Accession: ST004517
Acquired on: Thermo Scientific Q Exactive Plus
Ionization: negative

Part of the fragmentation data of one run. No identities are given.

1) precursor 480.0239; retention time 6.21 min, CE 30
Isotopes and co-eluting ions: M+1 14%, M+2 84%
456.2320 / 4
395.0073 / 21
359.0330 / 5
272.0235 / 25
193.0514 / 5
192.0668 / 5
167.9759 / 4
85.1100 / 3
84.0091 / 100
79.9572 / 7
74.0910 / 4
70.0310 / 4
67.8978 / 27

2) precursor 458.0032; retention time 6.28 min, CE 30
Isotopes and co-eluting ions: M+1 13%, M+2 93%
458.0024 / 3
67.9959 / 2
61.9883 / 100

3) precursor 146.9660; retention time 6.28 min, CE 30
102.9488 / 20
101.1021 / 3
87.9254 / 5
61.9884 / 100

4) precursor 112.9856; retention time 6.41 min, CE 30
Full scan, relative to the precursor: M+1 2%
104.0595 / 82
96.4754 / 89
77.9732 / 91
72.0642 / 100
70.5398 / 90

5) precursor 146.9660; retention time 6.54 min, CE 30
123.9458 / 3
102.9485 / 15
87.9249 / 5
62.9820 / 2
61.9883 / 100

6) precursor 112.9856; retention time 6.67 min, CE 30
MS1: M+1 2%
107.6783 / 94
89.2853 / 92
89.0432 / 100
63.5072 / 89

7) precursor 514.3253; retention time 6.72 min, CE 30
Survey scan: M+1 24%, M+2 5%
514.3264 / 6
61.9884 / 100

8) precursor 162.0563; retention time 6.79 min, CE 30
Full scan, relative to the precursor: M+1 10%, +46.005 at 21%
162.0559 / 10
119.0500 / 100

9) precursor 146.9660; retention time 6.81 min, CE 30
123.9461 / 3
119.0499 / 2
102.9489 / 11
87.9253 / 5
61.9884 / 100

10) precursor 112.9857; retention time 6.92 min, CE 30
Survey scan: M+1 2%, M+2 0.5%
105.4279 / 97
96.8477 / 100
90.3240 / 87
87.1653 / 85
73.4695 / 94
72.0631 / 79
60.5174 / 78
54.6094 / 79
51.8595 / 76
51.2959 / 85

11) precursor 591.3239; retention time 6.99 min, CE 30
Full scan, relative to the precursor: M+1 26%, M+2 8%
370.9138 / 100
324.0410 / 94
221.2372 / 99
120.0781 / 94

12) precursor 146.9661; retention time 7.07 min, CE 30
102.9488 / 12
87.9254 / 5
61.9884 / 100

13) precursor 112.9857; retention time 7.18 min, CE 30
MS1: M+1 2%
99.7202 / 88
92.3425 / 77
79.7408 / 80
70.5446 / 93
61.3643 / 100
58.9778 / 79

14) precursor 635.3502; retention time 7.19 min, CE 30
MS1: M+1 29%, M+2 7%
374.5254 / 63
320.0918 / 62
190.3048 / 45
77.2207 / 48
69.5250 / 49
61.9883 / 100
59.8645 / 48

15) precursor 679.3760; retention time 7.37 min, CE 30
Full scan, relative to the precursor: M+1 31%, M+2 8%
632.7304 / 28
432.8626 / 29
333.2455 / 28
223.0613 / 66
114.1001 / 26
61.9883 / 100

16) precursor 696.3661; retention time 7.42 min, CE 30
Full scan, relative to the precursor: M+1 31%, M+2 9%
61.9884 / 100

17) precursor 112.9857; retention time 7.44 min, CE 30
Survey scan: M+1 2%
97.4414 / 94
96.3538 / 91
88.7475 / 85
79.0490 / 98
66.0616 / 96
50.5209 / 100
50.3855 / 94

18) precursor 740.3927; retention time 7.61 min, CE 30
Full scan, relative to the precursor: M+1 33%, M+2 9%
61.9884 / 100

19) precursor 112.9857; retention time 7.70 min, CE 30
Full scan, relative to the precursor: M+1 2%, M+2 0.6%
90.5224 / 74
77.3718 / 100
72.4360 / 83

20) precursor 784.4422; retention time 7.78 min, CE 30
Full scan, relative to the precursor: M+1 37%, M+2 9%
61.9884 / 100

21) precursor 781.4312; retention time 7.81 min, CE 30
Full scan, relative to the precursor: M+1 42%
772.7575 / 100
622.0599 / 62
598.4816 / 68
539.0936 / 68
369.8586 / 65
201.0660 / 69
148.1661 / 60
136.0129 / 65
56.9872 / 54

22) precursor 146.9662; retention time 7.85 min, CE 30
134.9907 / 2
102.9488 / 19
87.9254 / 4
61.9884 / 100
58.9590 / 3

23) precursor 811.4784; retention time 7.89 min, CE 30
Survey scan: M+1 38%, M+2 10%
537.6027 / 28
508.4137 / 33
481.2995 / 29
425.3215 / 28
307.7497 / 28
282.1065 / 31
219.8015 / 29
204.9410 / 26
143.8676 / 29
61.9884 / 100

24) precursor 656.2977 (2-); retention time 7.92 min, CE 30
1106.5684 / 6
1105.5641 / 15
973.5287 / 3
634.2990 / 8
633.7961 / 48
633.2948 / 100
552.7710 / 3
552.2678 / 5
221.0678 / 5
161.0453 / 6
131.0350 / 2
113.0243 / 8
101.0243 / 10
99.0087 / 3

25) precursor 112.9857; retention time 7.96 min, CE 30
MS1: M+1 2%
97.4381 / 100
91.6253 / 14
90.7746 / 17
89.1761 / 18
87.5797 / 14
82.0102 / 14
59.4780 / 14
58.8937 / 14

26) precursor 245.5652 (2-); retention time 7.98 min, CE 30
263.1147 / 6
262.1117 / 48
245.5647 / 100
229.0178 / 13
160.5310 / 3
149.0606 / 9
97.4398 / 7
96.9599 / 4
88.8204 / 3
85.2614 / 3
79.9573 / 50
68.6289 / 9
68.6249 / 5
61.9882 / 4

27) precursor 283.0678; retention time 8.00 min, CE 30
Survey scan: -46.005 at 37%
238.0645 / 4
237.0620 / 100
237.0382 / 6
219.0513 / 48

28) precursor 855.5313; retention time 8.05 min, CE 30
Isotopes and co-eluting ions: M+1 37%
772.3510 / 70
605.7405 / 49
552.0309 / 51
517.5652 / 46
391.7767 / 48
302.3719 / 45
205.2338 / 48
61.9883 / 100

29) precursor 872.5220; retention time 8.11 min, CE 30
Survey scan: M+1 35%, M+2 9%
61.9883 / 100

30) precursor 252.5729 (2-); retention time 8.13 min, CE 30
425.1861 / 12
360.8391 / 3
263.1146 / 10
262.1117 / 76
252.5725 / 100
243.0330 / 3
137.0602 / 4
103.9198 / 4
97.4425 / 3
97.4374 / 4
79.9574 / 96
68.8630 / 4
68.8591 / 7
68.4286 / 3

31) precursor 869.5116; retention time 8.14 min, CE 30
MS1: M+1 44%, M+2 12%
772.3727 / 100
710.3190 / 76
644.3641 / 69
444.5099 / 72
152.1060 / 68
83.1070 / 62
75.0374 / 60
65.0031 / 69

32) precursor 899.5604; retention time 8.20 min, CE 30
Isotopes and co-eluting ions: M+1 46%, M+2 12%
370.3703 / 100
167.8177 / 96
120.0765 / 81
84.9641 / 81

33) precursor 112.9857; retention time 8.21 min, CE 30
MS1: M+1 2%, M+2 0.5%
97.4416 / 48
95.2395 / 28
84.8907 / 29
76.2969 / 29
68.3865 / 100
68.3825 / 57

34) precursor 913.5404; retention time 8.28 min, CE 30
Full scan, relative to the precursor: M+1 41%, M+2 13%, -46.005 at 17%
869.2516 / 92
834.6082 / 89
658.2670 / 89
483.1637 / 83
373.2223 / 74
298.0352 / 78
280.7987 / 100
91.9657 / 72
78.0298 / 84

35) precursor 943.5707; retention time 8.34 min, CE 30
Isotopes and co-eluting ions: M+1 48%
772.6486 / 37
772.4586 / 18
656.2811 / 17
653.8508 / 16
436.0209 / 16
328.0045 / 17
79.9683 / 16
67.9124 / 37
67.9083 / 100

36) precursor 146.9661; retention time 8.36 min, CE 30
123.9464 / 3
102.9485 / 12
87.9254 / 6
61.9884 / 100
58.9590 / 3

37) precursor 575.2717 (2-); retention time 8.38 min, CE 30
1105.5558 / 5
944.5258 / 7
943.5278 / 24
811.4742 / 4
553.2701 / 11
552.7709 / 40
552.2686 / 100
471.2440 / 5
161.0463 / 7
113.0244 / 9
101.0242 / 12
99.0085 / 5
97.4418 / 10
85.0295 / 7

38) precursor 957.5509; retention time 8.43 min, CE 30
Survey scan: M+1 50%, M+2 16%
733.3983 / 22
268.1569 / 23
249.0260 / 19
68.1019 / 100
68.0980 / 30

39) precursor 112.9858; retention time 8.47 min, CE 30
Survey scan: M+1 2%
109.6681 / 88
94.3429 / 88
94.0044 / 94
90.9721 / 100
86.5925 / 84
76.1330 / 79
52.5837 / 85

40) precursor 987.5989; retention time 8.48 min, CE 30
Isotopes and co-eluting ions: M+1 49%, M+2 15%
719.5112 / 90
718.4854 / 93
554.0886 / 100
74.9028 / 66

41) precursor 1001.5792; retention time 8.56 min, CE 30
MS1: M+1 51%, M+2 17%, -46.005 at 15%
786.9030 / 92
477.4216 / 98
253.9432 / 82
223.1648 / 100
208.0688 / 79
200.7931 / 89
177.8819 / 74
126.1332 / 90

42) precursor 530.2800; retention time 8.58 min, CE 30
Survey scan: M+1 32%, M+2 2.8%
530.2795 / 100
139.0646 / 1
124.0071 / 1
74.0840 / 1
67.8858 / 1
61.9882 / 1
58.9226 / 6
58.9194 / 1

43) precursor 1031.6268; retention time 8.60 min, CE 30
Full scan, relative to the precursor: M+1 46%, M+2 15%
772.7509 / 35
752.3908 / 31
280.4575 / 27
97.4389 / 100

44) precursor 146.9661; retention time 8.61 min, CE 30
123.9465 / 5
117.0854 / 2
102.9486 / 14
90.9333 / 2
87.9251 / 3
61.9883 / 100
58.9588 / 2

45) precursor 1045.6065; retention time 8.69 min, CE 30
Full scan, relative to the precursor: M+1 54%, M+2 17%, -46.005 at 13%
938.9333 / 73
896.8477 / 75
772.2672 / 100
480.8435 / 84
395.0059 / 87

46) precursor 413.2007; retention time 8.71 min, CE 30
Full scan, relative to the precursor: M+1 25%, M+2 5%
413.2003 / 100
96.9600 / 32

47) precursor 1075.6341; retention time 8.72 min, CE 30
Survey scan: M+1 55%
772.6785 / 100
653.9445 / 62
496.2227 / 63
428.4346 / 56
380.4148 / 59
164.9668 / 61
114.9324 / 50
96.9600 / 65
90.0316 / 64

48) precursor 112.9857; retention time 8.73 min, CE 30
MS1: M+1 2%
109.9727 / 88
63.4865 / 95
57.0712 / 95
54.3340 / 100

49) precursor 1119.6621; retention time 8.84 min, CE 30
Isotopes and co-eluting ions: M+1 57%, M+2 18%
678.9612 / 42
262.4656 / 38
115.0275 / 37
97.4477 / 36
97.4434 / 67
97.4360 / 100
80.6407 / 34

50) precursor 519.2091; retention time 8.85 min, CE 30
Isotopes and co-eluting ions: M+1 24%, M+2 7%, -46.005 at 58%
509.6335 / 54
250.4814 / 50
248.2161 / 51
238.6123 / 54
159.8324 / 52
138.4366 / 55
97.4377 / 61
90.5782 / 52
77.5536 / 49
76.7448 / 41
69.2138 / 49
69.2107 / 100
61.1288 / 59

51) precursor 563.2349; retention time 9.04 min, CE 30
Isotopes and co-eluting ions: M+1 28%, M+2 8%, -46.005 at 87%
425.0665 / 86
220.8048 / 100
201.8927 / 84
110.0190 / 92
87.0546 / 79
77.9661 / 70

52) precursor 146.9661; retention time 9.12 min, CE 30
123.9468 / 2
102.9486 / 10
87.9254 / 4
61.9884 / 100

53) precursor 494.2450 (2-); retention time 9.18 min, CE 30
781.4641 / 15
777.3597 / 7
551.9174 / 9
471.7456 / 44
471.2419 / 100
192.0339 / 8
189.4813 / 7
132.7777 / 7
113.0243 / 9
101.0245 / 15
85.0295 / 17
78.9591 / 15
71.0138 / 9
70.6146 / 8

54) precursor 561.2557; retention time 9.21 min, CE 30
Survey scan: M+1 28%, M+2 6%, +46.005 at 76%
561.2555 / 87
122.0325 / 3
121.0295 / 100
105.0555 / 4
61.0296 / 2
59.0138 / 6

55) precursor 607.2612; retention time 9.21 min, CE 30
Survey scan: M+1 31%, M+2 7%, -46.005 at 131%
388.7014 / 97
343.2141 / 93
204.8744 / 100
61.9884 / 92
53.9247 / 90

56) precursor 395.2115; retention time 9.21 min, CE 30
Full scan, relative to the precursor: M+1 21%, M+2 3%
395.2104 / 96
96.9600 / 100

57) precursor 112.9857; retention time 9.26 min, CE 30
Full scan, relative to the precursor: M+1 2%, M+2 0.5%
105.3897 / 95
95.0294 / 90
71.6321 / 98
70.6564 / 100
51.6307 / 82
51.1437 / 88

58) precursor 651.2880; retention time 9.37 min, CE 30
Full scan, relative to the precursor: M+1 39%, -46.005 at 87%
589.3002 / 94
489.2735 / 97
327.2181 / 100
317.2830 / 79
274.9677 / 57
256.7774 / 62
228.0557 / 62
101.0246 / 76
61.9883 / 74
59.9301 / 52
57.9689 / 57

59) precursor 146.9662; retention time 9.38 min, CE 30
102.9487 / 15
87.9253 / 7
61.9884 / 100
60.0623 / 2
58.9590 / 3

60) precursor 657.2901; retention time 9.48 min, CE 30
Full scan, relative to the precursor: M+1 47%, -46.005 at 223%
612.2871 / 17
611.2847 / 100
487.2129 / 11
363.1317 / 98
349.3952 / 9
319.1426 / 27
310.3793 / 9
270.8620 / 9
